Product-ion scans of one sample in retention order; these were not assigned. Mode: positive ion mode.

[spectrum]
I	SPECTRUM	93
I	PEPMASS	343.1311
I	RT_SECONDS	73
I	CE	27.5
Product m/z;rel. int.
91.951;100
286.746;57
252.863;50
257.886;45

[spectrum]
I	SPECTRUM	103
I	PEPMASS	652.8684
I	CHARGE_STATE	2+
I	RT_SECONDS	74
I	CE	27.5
Product m/z;rel. int.
133.086;100
437.237;27
1067.583;27
1111.610;25
481.264;25
177.113;21
1155.634;20
1023.560;17
393.211;17
305.158;15
525.291;15
111.044;14
349.185;14
261.132;12
979.526;11
95.050;9
1128.592;9
131.070;9

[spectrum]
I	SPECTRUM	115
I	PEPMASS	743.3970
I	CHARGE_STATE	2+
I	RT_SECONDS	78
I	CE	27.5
Product m/z;rel. int.
743.406;100
1463.824;3
1464.820;1

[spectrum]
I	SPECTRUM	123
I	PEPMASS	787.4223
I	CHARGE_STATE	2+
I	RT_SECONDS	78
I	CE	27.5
Product m/z;rel. int.
787.432;100
1551.876;3
1552.866;1

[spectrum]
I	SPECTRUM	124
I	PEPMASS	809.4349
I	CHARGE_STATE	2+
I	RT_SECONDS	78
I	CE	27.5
Product m/z;rel. int.
809.446;100
1595.902;2

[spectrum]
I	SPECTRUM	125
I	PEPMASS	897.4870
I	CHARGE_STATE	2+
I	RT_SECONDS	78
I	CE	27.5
Product m/z;rel. int.
897.498;100
1772.005;2

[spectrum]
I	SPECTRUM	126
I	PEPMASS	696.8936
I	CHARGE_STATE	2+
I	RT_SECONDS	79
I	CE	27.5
Product m/z;rel. int.
133.086;100
1155.638;41
1199.662;38
481.263;34
437.237;32
1243.689;29
525.290;28
1111.614;26
393.211;23
305.158;21
177.113;20
1067.582;20
349.184;19
569.318;15
261.131;14
217.105;11
873.470;11
1023.554;10

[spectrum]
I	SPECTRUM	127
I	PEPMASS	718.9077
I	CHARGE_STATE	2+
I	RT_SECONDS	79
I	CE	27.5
Product m/z;rel. int.
133.086;100
1199.664;48
1243.690;45
481.263;38
1155.636;38
437.237;37
525.290;35
1287.715;33
1059.077;29
349.184;27
1111.609;27
393.210;26
569.315;24
305.157;24
1058.579;21
177.113;19
261.131;17
1067.585;16

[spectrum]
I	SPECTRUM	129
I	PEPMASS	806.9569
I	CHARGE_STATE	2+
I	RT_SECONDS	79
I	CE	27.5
Product m/z;rel. int.
1191.156;100
1190.657;79
133.086;48
1375.771;40
1331.738;33
1419.795;32
569.316;30
1287.717;29
525.289;29
481.263;26
437.237;26
1463.822;21
1191.641;20
1243.682;20
613.344;20
393.211;19
1574.877;13
1573.871;13

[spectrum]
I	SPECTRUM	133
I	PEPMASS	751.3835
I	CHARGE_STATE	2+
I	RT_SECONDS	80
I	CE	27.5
Product m/z;rel. int.
1463.822;100
751.392;46
1464.820;19
162.647;7

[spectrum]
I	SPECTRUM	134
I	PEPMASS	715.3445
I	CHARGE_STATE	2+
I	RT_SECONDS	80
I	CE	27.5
Product m/z;rel. int.
1391.745;100
715.351;29
1392.740;13
154.637;7

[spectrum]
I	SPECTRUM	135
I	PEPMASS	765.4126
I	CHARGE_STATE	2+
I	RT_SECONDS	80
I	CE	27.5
Product m/z;rel. int.
765.419;100
1507.849;3
1508.867;1

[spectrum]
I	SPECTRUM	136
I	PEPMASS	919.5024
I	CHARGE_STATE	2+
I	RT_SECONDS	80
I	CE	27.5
Product m/z;rel. int.
919.512;100
1817.036;3
1816.044;3

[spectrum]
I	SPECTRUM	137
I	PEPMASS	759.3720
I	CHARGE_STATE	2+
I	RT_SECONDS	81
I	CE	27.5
Product m/z;rel. int.
1479.797;100
759.378;37
1480.796;19
164.421;7

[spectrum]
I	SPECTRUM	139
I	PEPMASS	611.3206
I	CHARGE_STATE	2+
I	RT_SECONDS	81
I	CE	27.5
Product m/z;rel. int.
611.327;100
89.060;6
1199.664;5
897.498;4
133.086;4
898.001;4
87.044;1
177.113;1
1200.666;1

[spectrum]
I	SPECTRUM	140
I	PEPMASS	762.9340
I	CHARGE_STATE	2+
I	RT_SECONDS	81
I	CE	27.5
Product m/z;rel. int.
133.086;100
1331.746;41
1287.715;40
481.264;35
525.290;35
1243.688;33
437.237;29
1375.774;27
393.210;26
569.315;25
1125.123;24
349.184;24
1199.667;23
1124.616;21
177.113;17
305.158;16
1155.635;16
613.342;14

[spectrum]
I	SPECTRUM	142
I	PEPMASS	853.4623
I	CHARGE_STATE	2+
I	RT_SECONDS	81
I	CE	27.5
Product m/z;rel. int.
853.472;100
1683.953;2

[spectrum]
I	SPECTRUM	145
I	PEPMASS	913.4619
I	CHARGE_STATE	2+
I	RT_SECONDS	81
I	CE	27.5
Product m/z;rel. int.
1787.981;100
913.473;68
1788.978;17
133.086;10
198.667;5

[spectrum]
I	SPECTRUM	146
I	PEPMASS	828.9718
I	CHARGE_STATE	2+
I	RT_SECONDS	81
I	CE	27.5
Product m/z;rel. int.
133.086;100
1375.767;60
1419.799;59
1331.739;58
525.290;57
1463.826;55
569.316;50
613.343;43
481.263;41
437.236;40
393.210;33
1287.711;30
1507.860;30
349.184;29
1618.926;26
177.113;23
657.364;23
1617.898;18

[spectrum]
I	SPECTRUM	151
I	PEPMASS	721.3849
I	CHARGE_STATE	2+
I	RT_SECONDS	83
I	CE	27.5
Product m/z;rel. int.
721.393;100
1419.794;4
133.086;1
1420.782;1

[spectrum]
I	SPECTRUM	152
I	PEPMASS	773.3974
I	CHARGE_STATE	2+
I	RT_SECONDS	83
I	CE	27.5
Product m/z;rel. int.
1507.849;100
773.407;53
1508.852;25
167.539;5

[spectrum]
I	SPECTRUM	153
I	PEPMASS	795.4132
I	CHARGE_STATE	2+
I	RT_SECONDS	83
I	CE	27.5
Product m/z;rel. int.
1551.875;100
795.419;60
1552.877;23
172.431;5

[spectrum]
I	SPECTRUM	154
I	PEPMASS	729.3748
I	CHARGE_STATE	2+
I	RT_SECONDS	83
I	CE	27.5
Product m/z;rel. int.
1419.796;100
729.380;44
1420.793;19
157.755;7
133.086;5

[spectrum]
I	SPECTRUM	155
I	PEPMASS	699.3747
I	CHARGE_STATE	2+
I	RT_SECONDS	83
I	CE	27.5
Product m/z;rel. int.
699.380;100
1375.775;4
133.086;2
1376.753;1

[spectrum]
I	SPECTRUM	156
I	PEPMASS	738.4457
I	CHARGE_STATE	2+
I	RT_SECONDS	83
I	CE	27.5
Product m/z;rel. int.
133.086;100
177.113;27
1437.772;16
1436.775;14
113.060;8
111.044;8
131.071;8
239.150;8
155.071;7
283.177;6
137.060;6
221.139;6
327.201;5
175.097;5
287.149;5
195.123;4
243.123;4
199.097;4

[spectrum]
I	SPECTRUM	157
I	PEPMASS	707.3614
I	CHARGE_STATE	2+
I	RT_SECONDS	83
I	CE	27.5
Product m/z;rel. int.
1375.771;100
707.366;33
1376.767;18
152.863;7
133.084;6

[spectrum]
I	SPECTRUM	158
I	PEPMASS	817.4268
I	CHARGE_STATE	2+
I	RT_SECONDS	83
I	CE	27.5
Product m/z;rel. int.
1595.902;100
817.433;66
1596.892;20
177.323;5

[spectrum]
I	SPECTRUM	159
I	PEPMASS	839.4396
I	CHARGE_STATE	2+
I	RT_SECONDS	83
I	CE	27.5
Product m/z;rel. int.
1639.928;100
839.445;78
1640.911;19
182.214;5

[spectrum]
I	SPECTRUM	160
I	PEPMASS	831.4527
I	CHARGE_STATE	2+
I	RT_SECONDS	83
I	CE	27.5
Product m/z;rel. int.
831.458;100
1639.941;2

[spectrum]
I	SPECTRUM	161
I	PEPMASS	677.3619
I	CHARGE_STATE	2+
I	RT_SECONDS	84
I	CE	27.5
Product m/z;rel. int.
677.366;100
1331.745;4
133.086;4
177.112;1
113.060;1

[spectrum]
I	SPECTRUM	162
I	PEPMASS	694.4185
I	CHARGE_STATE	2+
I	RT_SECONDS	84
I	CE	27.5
Product m/z;rel. int.
133.086;100
177.113;28
1349.725;13
1348.717;11
111.044;9
239.150;8
155.071;8
131.071;7
113.060;7
137.060;6
283.176;6
99.044;5
199.097;5
243.124;5
175.097;5
331.176;5
327.202;5
195.123;5

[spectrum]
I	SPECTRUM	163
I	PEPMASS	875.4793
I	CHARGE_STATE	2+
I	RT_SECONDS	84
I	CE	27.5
Product m/z;rel. int.
875.485;100
1727.988;2

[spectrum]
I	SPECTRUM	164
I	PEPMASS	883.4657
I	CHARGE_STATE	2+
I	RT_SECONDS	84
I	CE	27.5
Product m/z;rel. int.
1727.980;100
883.471;94
1728.977;28
191.998;5

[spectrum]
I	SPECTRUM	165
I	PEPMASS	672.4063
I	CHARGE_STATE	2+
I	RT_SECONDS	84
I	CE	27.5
Product m/z;rel. int.
133.086;100
177.112;27
1304.694;12
1305.711;10
155.070;9
111.044;8
95.050;8
239.150;7
243.123;7
195.123;7
137.060;6
113.060;6
99.044;6
287.149;6
131.071;6
283.176;6
175.097;5
199.097;5

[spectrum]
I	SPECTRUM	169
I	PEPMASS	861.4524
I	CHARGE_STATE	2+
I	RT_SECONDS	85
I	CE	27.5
Product m/z;rel. int.
1683.954;100
861.459;81
1684.946;22
187.106;5

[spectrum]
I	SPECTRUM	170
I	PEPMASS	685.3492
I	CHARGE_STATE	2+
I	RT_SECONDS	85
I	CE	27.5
Product m/z;rel. int.
1331.744;100
685.354;32
1332.746;16
133.085;14
147.971;7

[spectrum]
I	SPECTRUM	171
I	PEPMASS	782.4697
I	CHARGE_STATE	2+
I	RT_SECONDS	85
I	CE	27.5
Product m/z;rel. int.
133.086;100
1525.828;39
177.113;31
1524.828;29
283.175;9
327.203;9
155.071;9
131.071;8
239.148;7
175.098;7
111.045;7
1523.830;7
137.060;6
199.097;6
113.060;5
419.230;5
371.229;5
1526.832;5

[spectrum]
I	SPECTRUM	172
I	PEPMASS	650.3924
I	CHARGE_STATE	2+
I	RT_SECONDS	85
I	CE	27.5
Product m/z;rel. int.
133.086;100
177.113;27
1261.670;12
111.045;11
131.071;10
199.098;9
155.071;9
95.050;9
239.150;8
175.097;8
113.060;7
243.124;7
99.044;7
1260.649;7
195.124;6
331.176;5
91.949;5
130.087;4

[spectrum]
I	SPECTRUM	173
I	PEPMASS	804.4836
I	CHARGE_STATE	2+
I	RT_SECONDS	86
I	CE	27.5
Product m/z;rel. int.
133.086;100
1569.852;51
1568.849;41
177.113;32
131.071;9
327.202;8
1567.853;8
175.097;8
283.176;7
113.060;7
155.071;7
239.149;7
1570.856;6
111.044;6
287.150;5
137.060;5
221.139;5
371.230;5

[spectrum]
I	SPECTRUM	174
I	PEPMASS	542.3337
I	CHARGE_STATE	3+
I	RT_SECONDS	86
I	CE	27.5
Product m/z;rel. int.
396.993;100
938.946;80
133.086;44
244.974;44
194.203;42
119.480;35

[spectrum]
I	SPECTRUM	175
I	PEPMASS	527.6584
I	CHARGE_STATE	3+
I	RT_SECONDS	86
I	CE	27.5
Product m/z;rel. int.
381.026;100
1283.033;93
1244.425;89
612.947;80
385.468;77
240.570;55
176.357;55
192.155;51
130.534;50
148.915;45
112.047;41
122.922;40

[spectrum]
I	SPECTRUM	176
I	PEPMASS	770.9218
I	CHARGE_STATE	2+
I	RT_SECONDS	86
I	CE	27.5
Product m/z;rel. int.
133.086;100
1303.693;44
1347.726;41
585.288;37
1259.666;35
1391.742;29
409.184;28
497.237;28
1215.639;27
541.261;22
453.208;22
321.132;19
177.113;17
629.311;17
365.159;16
1021.506;15
1171.599;15
977.486;14

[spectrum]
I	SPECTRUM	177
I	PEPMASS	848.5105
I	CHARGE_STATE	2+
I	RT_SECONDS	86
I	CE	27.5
Product m/z;rel. int.
133.086;100
1657.906;97
1656.911;74
177.113;33
1655.936;18
1658.891;17
137.060;9
131.070;7
243.123;6
175.097;6
1637.391;6
283.176;5
239.149;5
155.070;5
327.202;5
269.138;5
134.090;4
199.097;4

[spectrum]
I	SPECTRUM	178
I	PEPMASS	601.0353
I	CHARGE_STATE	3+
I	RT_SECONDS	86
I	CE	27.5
Product m/z;rel. int.
133.086;100
177.112;36
299.141;30
1063.656;29
1234.235;28
1029.591;27
1368.534;26
401.341;21
285.643;20
206.563;18
201.640;17
192.713;16
133.094;13

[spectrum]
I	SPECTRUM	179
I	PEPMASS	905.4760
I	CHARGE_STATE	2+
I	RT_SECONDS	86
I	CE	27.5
Product m/z;rel. int.
905.486;100
1772.005;97
1773.005;23
196.892;4

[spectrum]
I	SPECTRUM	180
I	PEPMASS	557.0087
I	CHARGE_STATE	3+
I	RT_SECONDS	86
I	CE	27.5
Product m/z;rel. int.
1402.795;100
1479.293;99
1135.301;90
133.086;86
1097.553;83
934.670;82
361.758;79
290.304;64
324.214;62
183.601;51
129.007;48
183.442;48
121.280;46

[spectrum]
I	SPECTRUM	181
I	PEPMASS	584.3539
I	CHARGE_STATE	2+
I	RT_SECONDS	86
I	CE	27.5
Product m/z;rel. int.
89.060;100
133.086;53
87.044;26
91.954;17
91.949;16
419.984;11
532.374;10
943.532;10
476.143;10
96.405;10
889.714;10
108.316;8

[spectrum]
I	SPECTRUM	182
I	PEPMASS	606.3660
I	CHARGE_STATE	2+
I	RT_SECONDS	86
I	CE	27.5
Product m/z;rel. int.
89.060;100
133.086;89
87.045;33
91.954;26
177.114;26
91.948;16
111.045;14
1173.611;14
95.050;13
1172.617;12
137.060;10
467.656;10
475.559;10
383.451;10
243.505;10
210.722;8
490.607;8
113.800;8

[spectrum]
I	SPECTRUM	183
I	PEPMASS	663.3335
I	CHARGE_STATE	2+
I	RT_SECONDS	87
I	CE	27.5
Product m/z;rel. int.
1287.717;100
663.341;26
133.086;17
1288.730;12
91.951;7
177.113;6
143.081;6

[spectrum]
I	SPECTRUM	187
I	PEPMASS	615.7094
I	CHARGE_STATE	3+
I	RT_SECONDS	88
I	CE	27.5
Product m/z;rel. int.
133.086;100
177.112;50
1555.796;48
1262.771;48
469.265;47
742.097;46
538.564;37
357.267;36
352.500;33
276.124;32
310.174;32
277.308;31

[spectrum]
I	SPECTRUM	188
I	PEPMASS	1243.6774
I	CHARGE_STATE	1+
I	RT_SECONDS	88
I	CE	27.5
Product m/z;rel. int.
1243.691;100
91.953;16
554.909;5
1036.961;5
135.980;5
255.828;4
252.108;4
333.382;4

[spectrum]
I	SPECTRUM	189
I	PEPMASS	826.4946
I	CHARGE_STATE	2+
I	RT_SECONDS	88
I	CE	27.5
Product m/z;rel. int.
133.086;100
177.112;32
1613.870;26
1614.881;23
175.097;9
134.089;8
327.202;8
283.176;7
131.070;7
155.071;7
1612.898;7
199.097;6
287.151;5
137.059;5
371.229;5
1245.348;5
239.150;5
331.176;4

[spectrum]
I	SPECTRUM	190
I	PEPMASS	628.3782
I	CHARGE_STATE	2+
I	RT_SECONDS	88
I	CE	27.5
Product m/z;rel. int.
89.060;100
133.086;66
177.112;23
87.044;19
91.952;14
155.072;7
450.070;6
243.125;6
209.883;6
283.175;6
548.469;6
758.329;6
287.150;6
796.152;5
170.095;5
125.060;5
127.228;5
95.260;5

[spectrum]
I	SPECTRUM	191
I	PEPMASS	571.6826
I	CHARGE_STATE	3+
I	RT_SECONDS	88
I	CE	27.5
Product m/z;rel. int.
1400.987;100
922.219;87
374.633;83
265.778;76
357.171;74
140.119;56

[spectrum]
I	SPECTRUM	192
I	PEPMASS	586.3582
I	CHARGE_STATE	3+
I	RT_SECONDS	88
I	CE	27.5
Product m/z;rel. int.
133.086;100
569.249;81
1261.292;79
858.630;76
985.634;72
791.969;67
1109.246;66
583.005;61
606.833;60
177.112;58
285.126;53
285.020;48
235.713;47
223.205;43
163.651;33

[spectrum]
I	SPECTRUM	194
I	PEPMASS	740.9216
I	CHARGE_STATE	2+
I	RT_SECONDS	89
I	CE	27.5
Product m/z;rel. int.
133.086;100
1287.701;35
1243.684;26
177.114;21
1331.732;20
525.292;19
1155.626;19
481.267;18
437.237;18
569.315;15
349.185;14
131.071;13
393.213;13
749.627;12
155.071;12
1304.674;11
113.060;10
187.473;10

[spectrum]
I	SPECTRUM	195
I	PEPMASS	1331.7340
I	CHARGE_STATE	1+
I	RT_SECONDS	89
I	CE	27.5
Product m/z;rel. int.
1331.743;100
91.949;14
458.811;7
139.149;6
139.896;6

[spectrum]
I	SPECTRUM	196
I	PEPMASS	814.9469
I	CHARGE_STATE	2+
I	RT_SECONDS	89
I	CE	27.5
Product m/z;rel. int.
133.086;100
1391.752;80
1303.674;56
1435.766;49
1259.679;43
1347.718;37
585.297;36
1479.794;33
1120.496;28
526.983;25
668.973;25
541.268;24
582.908;22
177.113;21
280.473;19
277.596;17
191.221;16
286.139;16

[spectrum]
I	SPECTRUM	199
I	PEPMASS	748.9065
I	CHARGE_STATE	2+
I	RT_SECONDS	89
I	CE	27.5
Product m/z;rel. int.
133.086;100
1260.640;29
1259.655;27
1215.626;22
1304.670;22
365.158;22
177.113;21
497.238;18
541.269;18
1409.715;18
1216.630;17
409.180;17
1348.718;17
321.134;16
453.214;14
163.719;13
671.017;13
357.331;12

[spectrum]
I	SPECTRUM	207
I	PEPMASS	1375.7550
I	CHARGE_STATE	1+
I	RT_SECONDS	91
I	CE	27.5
Product m/z;rel. int.
1087.411;100
1174.435;92
168.192;87
409.937;80
445.393;79
557.671;78
651.264;78

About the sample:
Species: Mus musculus
Mass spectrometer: Thermo Q Exactive Orbitrap
Study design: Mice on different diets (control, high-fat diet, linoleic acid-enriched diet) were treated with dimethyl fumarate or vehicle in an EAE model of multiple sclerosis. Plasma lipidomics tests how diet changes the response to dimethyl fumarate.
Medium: linoleic acid-enriched diet
Treatment: vehicle
Material: blood plasma
Sample: chromatography: Reversed phase; Thermo Acclaim C30 (150 x 2.1mm,3um); diet: LA
Data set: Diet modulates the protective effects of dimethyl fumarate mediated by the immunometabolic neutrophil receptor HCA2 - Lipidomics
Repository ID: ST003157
